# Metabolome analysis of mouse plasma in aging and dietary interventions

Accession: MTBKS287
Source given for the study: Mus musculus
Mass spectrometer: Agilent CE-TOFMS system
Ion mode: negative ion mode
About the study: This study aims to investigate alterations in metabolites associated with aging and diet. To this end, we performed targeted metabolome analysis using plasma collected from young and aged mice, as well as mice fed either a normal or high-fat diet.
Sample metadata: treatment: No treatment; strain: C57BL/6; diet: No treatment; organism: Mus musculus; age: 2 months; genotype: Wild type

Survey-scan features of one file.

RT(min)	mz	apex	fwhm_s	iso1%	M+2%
1.24	122.035	2.7e3	8	-	-
1.25	61.139	2.5e3	5	-	-
1.25	118.362	1.9e3	6	-	-
1.25	121.893	1.5e3	7	-	-
1.26	61.162	2.6e3	7	-	-
1.26	121.367	2.0e3	4	-	-
1.27	120.287	5.5e3	11	-	-
1.27	58.615	3.6e3	7	-	-
1.27	62.031	2.6e3	9	-	-
1.27	283.262	1.4e3	136	-	-
1.28	120.383	4.5e3	5	-	-
1.28	92.291	3.8e3	9	-	-
1.28	60.803	2.9e3	5	-	-
1.28	118.818	1.5e3	5	-	-
1.29	120.747	3.1e3	5	-	-
1.29	72.993	1.5e3	8	-	-
1.29	61.833	1.4e3	5	-	-
1.29	64.996	1.3e3	3	-	-
1.31	58.829	4.2e3	6	-	-
1.31	118.090	1.9e3	6	-	-
1.32	92.430	2.6e3	5	-	-
1.32	121.201	2.3e3	5	-	-
1.32	118.691	1.8e3	7	-	-
1.34	60.355	4.9e3	5	-	-
1.35	118.059	1.9e3	7	-	-
1.35	72.995	1.7e3	164	-	-
1.35	121.675	1.5e3	5	-	-
1.36	61.226	2.2e3	9	-	-
1.37	58.802	4.4e3	5	-	-
1.39	89.026	1.4e3	19	-	-
1.41	91.036	2.7e3	3	-	-
1.41	77.022	2.2e3	7	-	-
1.41	121.316	2.1e3	5	-	-
1.41	118.881	1.6e3	4	-	-
1.43	92.335	3.1e3	8	-	-
1.43	120.843	2.8e3	9	-	-
1.43	122.036	2.4e3	3	-	-
1.43	121.239	2.2e3	5	-	-
1.43	121.457	1.8e3	13	-	-
1.44	62.025	2.7e3	3	-	-
1.45	60.613	3.6e3	7	-	-
1.46	124.039	3.8e3	19	-	-
1.46	94.991	1.6e3	17	-	-
1.48	120.612	3.5e3	5	-	-
1.48	64.991	1.3e3	15	-	-
1.49	194.988	2.3e3	13	-	-
1.49	682.025	1.5e3	39	-	-
1.49	65.998	1.3e3	30	-	-
1.51	120.172	7.2e3	16	-	-
1.52	134.047	2.7e3	7	-	-
1.52	121.412	1.9e3	7	-	-
1.52	121.624	1.6e3	5	-	-
1.53	60.536	4.0e3	7	-	-
1.53	118.015	1.8e3	3	-	-
1.54	77.996	5.0e3	19	-	-
1.55	124.036	3.6e3	7	16	-
1.56	60.166	6.8e3	7	-	-
1.56	60.400	4.6e3	7	-	-
1.56	92.224	4.4e3	9	-	-
1.56	92.257	4.0e3	7	-	-
1.56	92.336	3.3e3	4	-	-
1.56	194.983	2.2e3	9	-	-
1.56	121.675	1.6e3	9	-	-
1.57	120.433	4.2e3	7	-	-
1.57	121.181	2.4e3	5	-	-
1.57	118.110	1.9e3	4	-	-
1.57	61.819	1.4e3	5	-	-
1.58	58.820	4.3e3	6	-	-
1.59	58.677	4.1e3	8	-	-
1.59	121.881	1.3e3	6	-	-
1.61	60.495	4.2e3	11	-	-
1.61	120.913	2.5e3	6	-	-
1.62	60.446	4.3e3	6	-	-
1.62	194.988	2.2e3	12	-	-
1.63	58.775	4.3e3	3	-	-
1.63	60.699	3.1e3	7	-	-
1.63	120.996	2.3e3	3	-	-
1.65	61.490	1.9e3	5	-	-
1.66	58.753	4.1e3	5	-	-
1.66	123.988	2.4e3	14	-	-
1.66	61.272	2.2e3	7	-	-
1.66	61.564	1.7e3	9	-	-
1.67	94.996	1.4e3	7	-	-
1.68	89.027	1.4e3	7	-	-
1.69	58.825	4.1e3	4	-	-
1.69	121.393	1.9e3	7	-	-
1.69	118.565	1.8e3	9	-	-
1.71	92.498	2.0e3	6	-	-
1.71	92.548	1.8e3	7	-	-
1.72	60.726	3.1e3	5	-	-
1.73	60.464	4.3e3	7	-	-
1.73	60.862	2.7e3	5	-	-
1.73	121.739	1.6e3	6	-	-
1.74	61.117	2.6e3	5	-	-
1.74	135.040	1.3e3	75	-	-
1.75	118.970	1.7e3	4	-	-
1.76	60.184	6.5e3	8	-	-
1.76	62.066	1.4e3	9	-	-
1.78	121.175	2.6e3	7	-	-
1.78	118.495	2.0e3	6	-	-
